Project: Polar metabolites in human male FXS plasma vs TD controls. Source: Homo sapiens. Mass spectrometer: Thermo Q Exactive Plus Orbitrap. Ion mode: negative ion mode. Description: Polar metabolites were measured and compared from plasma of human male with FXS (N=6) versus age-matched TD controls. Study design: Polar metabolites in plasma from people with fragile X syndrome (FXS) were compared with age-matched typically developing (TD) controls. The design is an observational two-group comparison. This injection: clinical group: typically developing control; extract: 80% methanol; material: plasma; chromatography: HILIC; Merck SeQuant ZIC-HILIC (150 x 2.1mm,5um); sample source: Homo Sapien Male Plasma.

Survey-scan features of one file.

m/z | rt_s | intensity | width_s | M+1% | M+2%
219.088 | 297 | 8.2e4 | 16 | - | -
301.609 | 297 | 8.1e4 | 20 | 46 | -
189.041 | 297 | 7.8e4 | 9 | - | -
193.090 | 298 | 7.3e4 | 10 | - | -
187.006 | 300 | 2.3e5 | 7 | - | -
136.990 | 300 | 1.2e5 | 34 | - | -
220.101 | 300 | 7.9e4 | 12 | - | -
84.942 | 300 | 7.9e4 | 21 | - | -
154.086 | 300 | 7.3e4 | 23 | - | -
94.982 | 301 | 9.2e4 | 13 | - | -
137.071 | 301 | 9.1e4 | 17 | - | -
123.030 | 301 | 7.5e4 | 6 | - | -
119.043 | 301 | 6.7e4 | 6 | - | -
170.996 | 303 | 5.9e5 | 157 | - | -
174.954 | 303 | 5.7e5 | 24 | - | -
208.934 | 303 | 3.6e5 | 23 | - | -
155.946 | 303 | 3.5e5 | 26 | - | -
286.912 | 303 | 2.0e5 | 20 | - | -
176.038 | 303 | 1.6e5 | 13 | - | -
195.905 | 303 | 1.0e5 | 33 | - | -
134.972 | 303 | 9.3e4 | 39 | - | -
312.899 | 303 | 8.2e4 | 14 | - | -
117.927 | 303 | 6.6e4 | 16 | - | -
310.902 | 303 | 4.5e5 | 20 | - | -
139.006 | 304 | 2.6e5 | 36 | - | -
234.921 | 304 | 1.8e5 | 21 | - | -
91.039 | 304 | 1.7e5 | 17 | - | -
293.891 | 304 | 1.6e5 | 16 | - | -
210.931 | 304 | 1.3e5 | 20 | - | -
311.902 | 304 | 1.3e5 | 16 | - | -
99.044 | 304 | 7.2e4 | 24 | - | -
135.030 | 306 | 7.8e5 | 17 | - | -
258.044 | 306 | 3.2e5 | 14 | - | -
122.975 | 306 | 2.9e5 | 123 | - | -
156.943 | 306 | 2.7e5 | 23 | - | -
103.998 | 306 | 9.5e4 | 40 | - | -
164.034 | 306 | 7.8e4 | 13 | - | -
348.953 | 306 | 7.2e4 | 10 | - | -
126.027 | 306 | 7.1e4 | 6 | - | -
288.986 | 307 | 4.3e5 | 9 | - | -
239.105 | 307 | 1.9e5 | 56 | - | -
370.869 | 307 | 1.3e5 | 17 | - | -
267.100 | 307 | 1.1e5 | 13 | - | -
271.975 | 307 | 1.0e5 | 11 | 13 | -
294.888 | 307 | 9.9e4 | 19 | - | -
215.057 | 307 | 9.1e4 | 21 | - | -
162.041 | 307 | 8.9e4 | 9 | - | -
253.120 | 307 | 8.6e4 | 19 | - | -
178.072 | 307 | 8.3e4 | 7 | - | -
259.095 | 307 | 8.2e4 | 6 | - | -
244.120 | 307 | 7.7e4 | 4 | - | -
150.041 | 307 | 7.2e4 | 11 | - | -
84.019 | 307 | 7.1e4 | 7 | - | -
270.976 | 308 | 8.0e5 | 9 | - | -
292.892 | 308 | 7.5e5 | 19 | - | -
71.012 | 308 | 3.5e5 | 41 | - | -
233.924 | 308 | 2.9e5 | 21 | - | -
269.979 | 308 | 1.9e5 | 10 | - | -
292.140 | 308 | 1.5e5 | 18 | 13 | -
268.997 | 308 | 1.4e5 | 10 | - | -
192.997 | 308 | 1.4e5 | 10 | - | -
94.982 | 308 | 1.1e5 | 6 | - | -
287.990 | 308 | 1.0e5 | 10 | - | -
288.909 | 308 | 1.0e5 | 17 | - | -
236.105 | 308 | 8.5e4 | 159 | - | -
186.045 | 310 | 6.6e5 | 11 | - | -
221.012 | 310 | 5.3e5 | 10 | 8 | 2
147.055 | 310 | 1.6e5 | 9 | - | -
185.046 | 310 | 1.5e5 | 9 | - | -
151.039 | 310 | 1.4e5 | 41 | - | -
146.045 | 310 | 1.3e5 | 16 | - | -
115.029 | 310 | 1.0e5 | 7 | - | -
182.046 | 310 | 9.2e4 | 20 | - | -
197.082 | 310 | 9.1e4 | 9 | - | -
207.077 | 310 | 8.7e4 | 10 | - | -
221.067 | 310 | 8.4e4 | 4 | - | -
111.044 | 310 | 7.5e4 | 9 | - | -
366.963 | 310 | 7.4e4 | 10 | - | -
267.110 | 311 | 2.3e5 | 27 | - | -
147.030 | 311 | 1.6e5 | 10 | - | -
190.050 | 311 | 1.2e5 | 13 | - | -
136.039 | 311 | 1.1e5 | 9 | - | -
172.070 | 311 | 1.1e5 | 9 | - | -
115.014 | 311 | 9.3e4 | 9 | - | -
192.077 | 311 | 8.6e4 | 6 | - | -
224.057 | 311 | 8.6e4 | 4 | - | -
93.044 | 311 | 7.8e4 | 6 | - | -
138.055 | 311 | 6.7e4 | 14 | - | -
194.045 | 313 | 2.0e5 | 10 | - | -
157.086 | 313 | 1.2e5 | 150 | - | -
94.992 | 313 | 1.1e5 | 49 | - | -
105.018 | 313 | 6.6e4 | 24 | - | -
89.050 | 314 | 2.6e5 | 13 | - | -
283.164 | 314 | 1.0e5 | 9 | 10 | -
99.044 | 314 | 8.7e4 | 6 | - | -
271.095 | 314 | 6.7e4 | 4 | - | -
168.049 | 314 | 6.5e4 | 6 | - | -
144.044 | 316 | 1.1e5 | 14 | - | -
315.928 | 316 | 1.1e5 | 20 | - | -
107.049 | 316 | 7.0e4 | 9 | - | -
